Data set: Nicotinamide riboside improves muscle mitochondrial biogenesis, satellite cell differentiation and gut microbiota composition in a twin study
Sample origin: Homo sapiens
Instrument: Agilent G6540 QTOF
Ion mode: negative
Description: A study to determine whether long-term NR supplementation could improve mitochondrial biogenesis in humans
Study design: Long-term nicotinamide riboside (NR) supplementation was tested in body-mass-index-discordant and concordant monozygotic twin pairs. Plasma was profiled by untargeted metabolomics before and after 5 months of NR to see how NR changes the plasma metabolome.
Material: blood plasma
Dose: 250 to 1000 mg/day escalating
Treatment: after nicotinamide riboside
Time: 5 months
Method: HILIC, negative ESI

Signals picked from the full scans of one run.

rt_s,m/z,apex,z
168,707.003,8.5e2,-
168,654.990,8.4e2,-
168,486.992,8.2e2,-
169,635.006,8.7e2,-
169,562.991,8.4e2,-
169,655.004,7.8e2,-
169,406.994,1.0e3,-
169,248.961,8.3e2,-
169,448.991,8.3e2,-
169,653.003,8.2e2,-
169,588.998,8.2e2,-
169,386.997,8.1e2,-
169,531.002,8.1e2,-
169,515.001,7.8e2,-
170,322.994,1.2e3,-
170,344.985,1.1e3,-
170,466.998,1.1e3,-
170,720.996,9.5e2,-
170,732.992,9.4e2,-
170,134.865,8.5e2,-
171,392.989,9.2e2,-
171,340.995,8.8e2,-
171,306.994,8.6e2,-
171,629.002,1.1e3,-
171,226.996,9.3e2,-
171,564.998,9.1e2,-
171,664.994,8.9e2,-
171,711.002,7.9e2,-
172,504.996,8.2e2,-
172,312.989,1.0e3,-
172,498.994,9.9e2,-
172,428.995,9.5e2,-
172,426.989,9.2e2,-
172,544.994,9.2e2,-
172,615.005,8.3e2,-
172,803.004,8.1e2,-
172,797.004,7.9e2,-
172,258.997,7.8e2,-
173,416.996,9.9e2,-
173,540.989,9.6e2,-
173,517.000,9.3e2,-
173,773.000,8.0e2,-
174,536.997,1.0e3,-
174,368.988,9.8e2,-
174,645.001,9.0e2,-
174,684.997,8.7e2,-
174,534.989,8.1e2,-
174,789.003,7.8e2,-
174,861.005,7.7e2,-
174,484.998,8.5e2,-
174,508.987,8.3e2,-
174,338.992,8.3e2,-
174,354.986,7.7e2,-
174,230.986,7.7e2,-
174,334.992,7.6e2,-
175,450.996,1.1e3,-
175,649.000,9.2e2,-
175,398.993,8.5e2,-
175,372.998,8.4e2,-
175,432.993,8.3e2,-
175,578.996,8.1e2,-
175,424.989,9.7e2,-
175,481.000,9.5e2,-
175,342.983,9.3e2,-
175,404.995,8.6e2,-
175,657.001,8.4e2,-
175,818.999,7.9e2,-
176,440.992,1.1e3,-
176,582.995,8.8e2,-
176,262.993,8.5e2,-
176,505.001,8.3e2,-
176,402.990,7.6e2,-
177,482.997,9.3e2,-
177,236.981,7.9e2,-
177,486.993,1.1e3,-
177,406.994,1.0e3,-
177,316.991,9.9e2,-
177,130.993,9.8e2,-
177,781.002,9.5e2,-
177,444.992,9.4e2,-
177,452.997,9.4e2,-
177,434.990,8.4e2,-
178,488.998,1.1e3,-
178,556.997,1.1e3,-
178,540.997,9.2e2,-
178,410.992,9.0e2,-
178,572.997,8.9e2,-
178,456.995,8.7e2,-
178,470.996,8.5e2,-
178,558.998,7.9e2,-
178,662.999,7.9e2,-
179,590.998,8.9e2,-
179,314.991,8.6e2,-
179,468.995,8.5e2,-
179,606.992,7.9e2,-
179,436.993,9.3e2,-
179,647.000,8.5e2,-
179,588.993,8.4e2,-
179,478.993,8.1e2,-
180,642.997,1.2e3,-
180,332.995,9.7e2,-
180,454.995,9.6e2,-
180,659.002,8.3e2,-
180,576.998,8.2e2,-
180,708.994,7.7e2,-
180,228.992,7.7e2,-
180,583.002,1.0e3,-
180,499.001,9.2e2,-
180,434.998,9.0e2,-
180,572.991,8.6e2,-
180,518.997,8.3e2,-
180,119.036,8.3e2,-
181,370.996,9.4e2,-
181,118.992,7.9e2,-
182,356.997,1.2e3,-
182,268.986,1.2e3,-
182,440.997,1.1e3,-
182,622.997,1.0e3,-
182,344.991,9.5e2,-
182,697.005,9.1e2,-
182,593.000,8.6e2,-
182,362.991,8.6e2,-
182,352.992,7.8e2,-
182,306.998,7.7e2,-
182,490.989,1.1e3,-
182,538.994,1.1e3,-
182,342.987,8.9e2,-
182,524.997,8.5e2,-
182,729.003,8.5e2,-
182,230.989,8.0e2,-
182,581.001,7.9e2,-
183,376.991,1.1e3,-
183,600.994,8.8e2,-
183,494.995,8.5e2,-
183,679.001,8.3e2,-
183,645.005,8.1e2,1
183,294.986,1.0e3,-
183,528.999,1.0e3,-
183,372.996,9.4e2,-
183,280.985,9.4e2,-
183,312.991,8.9e2,-
183,501.003,8.2e2,-
183,474.993,8.1e2,-
183,388.995,8.0e2,-
183,777.002,8.0e2,-
183,566.998,7.9e2,-
183,653.002,7.8e2,-
183,701.004,7.6e2,-
184,276.993,1.1e3,-
184,304.993,7.9e2,-
184,498.994,7.9e2,-
184,649.001,7.7e2,-
185,412.987,9.8e2,-
185,226.994,8.7e2,-
185,639.003,8.2e2,-
185,368.992,8.1e2,-
185,683.001,7.8e2,-
185,418.994,1.0e3,-
185,522.997,9.7e2,-
185,422.996,9.4e2,-
185,526.995,8.7e2,-
185,544.997,8.6e2,-
185,733.004,8.5e2,-
185,664.999,8.1e2,-
185,392.993,8.1e2,-
185,546.999,8.1e2,-
185,628.994,7.6e2,-
186,598.997,9.7e2,-
186,378.997,9.5e2,-
186,488.990,9.1e2,-
186,631.000,8.9e2,-
186,562.994,8.5e2,-
186,738.997,7.9e2,-
186,730.994,7.7e2,-
186,514.997,1.2e3,-
186,244.986,1.1e3,-
186,508.992,1.0e3,-
186,520.991,1.0e3,-
186,570.997,9.3e2,-
186,406.997,8.5e2,-
186,499.001,8.2e2,-
186,259.001,8.2e2,-
186,334.996,8.1e2,-
186,558.996,8.1e2,-
186,496.997,7.8e2,-
187,450.990,1.1e3,-
187,424.993,1.1e3,-
187,180.973,9.2e2,-
187,472.999,9.1e2,-
187,593.007,8.8e2,-
187,666.994,8.8e2,-
187,676.998,8.6e2,-
187,324.995,8.0e2,-
187,455.005,8.0e2,-
188,356.993,1.2e3,-
188,324.991,1.2e3,-
188,698.992,8.4e2,-
188,396.992,1.1e3,-
188,338.988,8.9e2,-
188,394.988,8.4e2,-
188,448.988,8.2e2,-
188,542.997,8.1e2,-
189,196.947,1.0e3,-
189,552.995,7.8e2,-
190,309.001,9.3e2,-
191,1306.418,1.2e3,-
191,1222.455,1.2e3,-
191,1136.492,1.0e3,1
191,466.803,1.1e3,-
191,1390.376,9.4e2,-
191,1474.342,7.9e2,1
192,885.613,8.3e2,-
192,1220.459,8.3e2,1
193,550.764,1.2e3,-
193,382.842,1.1e3,-
195,120.928,1.1e3,-
196,391.002,1.1e3,-
196,497.000,8.5e2,-
196,546.995,8.4e2,-
196,432.992,8.0e2,-
196,384.997,7.9e2,-
196,324.993,7.9e2,-
196,450.998,7.8e2,-
196,665.003,9.7e2,-
196,1008.076,8.5e2,-
196,704.354,8.2e2,-
196,780.282,8.1e2,-
196,632.422,7.8e2,-
196,368.994,7.7e2,-
196,316.987,7.7e2,-
197,490.992,9.2e2,-
201,558.489,1.2e3,-
202,283.082,1.2e3,-
202,284.999,1.1e3,-
202,556.491,1.0e3,-
202,416.993,9.3e2,-
202,706.355,8.9e2,-
202,730.989,8.8e2,-
203,368.991,1.2e3,-
203,334.694,1.2e3,-
203,465.002,1.1e3,-
203,449.002,1.1e3,-
203,418.992,1.0e3,-
203,680.999,1.0e3,-
203,400.995,9.8e2,-
203,346.994,9.7e2,-
203,446.996,9.6e2,-
203,496.992,9.3e2,-
203,399.004,9.1e2,-
203,627.000,9.0e2,-
203,450.994,9.0e2,-
203,304.988,8.8e2,-
203,561.002,8.6e2,-
203,628.425,8.4e2,-
203,726.999,8.1e2,-
203,638.996,7.9e2,-
203,235.000,7.6e2,-
204,456.993,1.2e3,-
204,112.896,1.1e3,-
204,244.986,1.1e3,-
204,388.990,1.1e3,-
204,428.996,1.1e3,-
204,396.994,1.1e3,-
204,528.995,1.0e3,-
204,620.996,1.0e3,-
204,558.999,1.0e3,-
204,554.996,1.0e3,-
204,218.990,1.0e3,-
204,625.000,9.7e2,-
204,502.993,9.1e2,-
204,937.011,9.1e2,-
204,759.006,9.0e2,-
204,256.767,8.9e2,-
204,340.997,8.9e2,-
204,1008.069,8.0e2,-
204,755.002,7.9e2,-
204,743.004,7.8e2,-
204,1000.079,7.6e2,-
204,563.000,1.1e3,-
204,482.560,1.1e3,-
204,537.005,1.1e3,-
204,656.996,1.0e3,-
204,424.995,1.0e3,-
204,540.995,9.7e2,-
204,370.992,9.6e2,-
204,615.001,9.5e2,-
204,414.994,9.5e2,-
204,666.995,8.9e2,-
204,723.000,8.7e2,-
204,510.991,8.4e2,-
204,460.997,8.3e2,-
204,408.627,8.0e2,-
204,634.419,7.9e2,-
204,288.993,7.8e2,-
204,331.001,7.8e2,-
204,837.008,7.8e2,-
205,258.765,1.2e3,-
205,514.996,1.1e3,-
205,494.995,1.1e3,-
205,481.000,1.1e3,-
205,250.993,1.1e3,-
205,748.994,1.1e3,-
205,316.996,1.0e3,-
205,532.999,1.0e3,-
205,470.995,1.0e3,-
205,392.991,1.0e3,-
205,484.997,1.0e3,-
205,616.997,9.9e2,-
205,454.992,9.8e2,-
205,572.999,9.7e2,-
205,672.997,9.6e2,-
205,1002.083,9.6e2,-
205,604.998,9.5e2,-
205,394.996,9.4e2,-
205,713.001,9.0e2,-
205,772.999,8.9e2,-
205,635.000,8.6e2,-
205,630.423,8.4e2,-
205,252.992,8.1e2,-
205,781.005,8.0e2,-
205,228.991,7.8e2,-
205,314.989,1.2e3,-
205,582.999,1.2e3,-
205,531.000,1.2e3,-
205,380.997,1.1e3,-
205,454.999,1.1e3,-
205,478.996,1.1e3,-
205,398.996,1.1e3,-
205,526.996,1.1e3,-
205,649.001,1.1e3,-
205,601.002,9.6e2,-
205,402.996,9.3e2,-
205,819.006,9.1e2,-
205,687.001,8.5e2,-
205,606.997,8.4e2,-
205,668.999,8.0e2,-
205,282.988,7.7e2,-
206,490.997,1.2e3,-
206,360.991,1.2e3,-
206,306.999,1.1e3,-
206,452.996,1.0e3,-
206,268.989,1.0e3,-
206,549.000,1.0e3,-
206,352.990,1.0e3,-
206,420.995,1.0e3,-
206,598.999,9.6e2,-
206,701.003,9.4e2,-
206,749.005,9.4e2,-
206,476.989,8.8e2,-
206,428.989,8.5e2,-
206,571.004,8.3e2,-
206,354.993,8.1e2,-
206,809.008,8.1e2,-
206,721.002,7.8e2,-
207,512.997,1.1e3,1
207,320.999,1.1e3,-
207,485.001,1.0e3,-
207,518.996,1.0e3,-
207,436.999,1.0e3,-
207,766.998,9.9e2,-
207,584.999,9.8e2,-
207,634.992,9.6e2,-
207,338.996,9.1e2,-
207,779.009,8.9e2,-
207,312.993,8.5e2,-
207,665.000,8.1e2,-
207,891.007,7.8e2,-
207,679.004,1.1e3,-
207,468.993,1.1e3,-
207,411.001,1.0e3,-
207,595.002,1.0e3,-
207,444.992,1.0e3,-
207,707.006,9.2e2,-
207,693.005,9.2e2,-
207,685.000,8.6e2,-
207,652.999,8.2e2,-
207,645.001,8.1e2,-
207,480.560,8.0e2,-
207,647.002,8.0e2,-
207,919.002,7.9e2,-
207,747.008,7.7e2,-
208,366.996,1.1e3,-
208,552.998,1.1e3,-
208,520.998,1.0e3,-
208,659.000,9.4e2,-
208,602.994,9.2e2,-
208,745.004,9.1e2,-
208,736.996,8.2e2,-
208,705.005,8.0e2,-
208,739.001,7.8e2,-
208,761.002,7.7e2,-
208,434.996,1.1e3,-
208,162.840,1.0e3,-
208,373.002,1.0e3,-
208,643.004,9.9e2,-
208,534.995,9.1e2,-
208,603.000,8.9e2,-
208,581.004,8.9e2,-
208,783.005,8.8e2,-
208,619.013,8.4e2,-
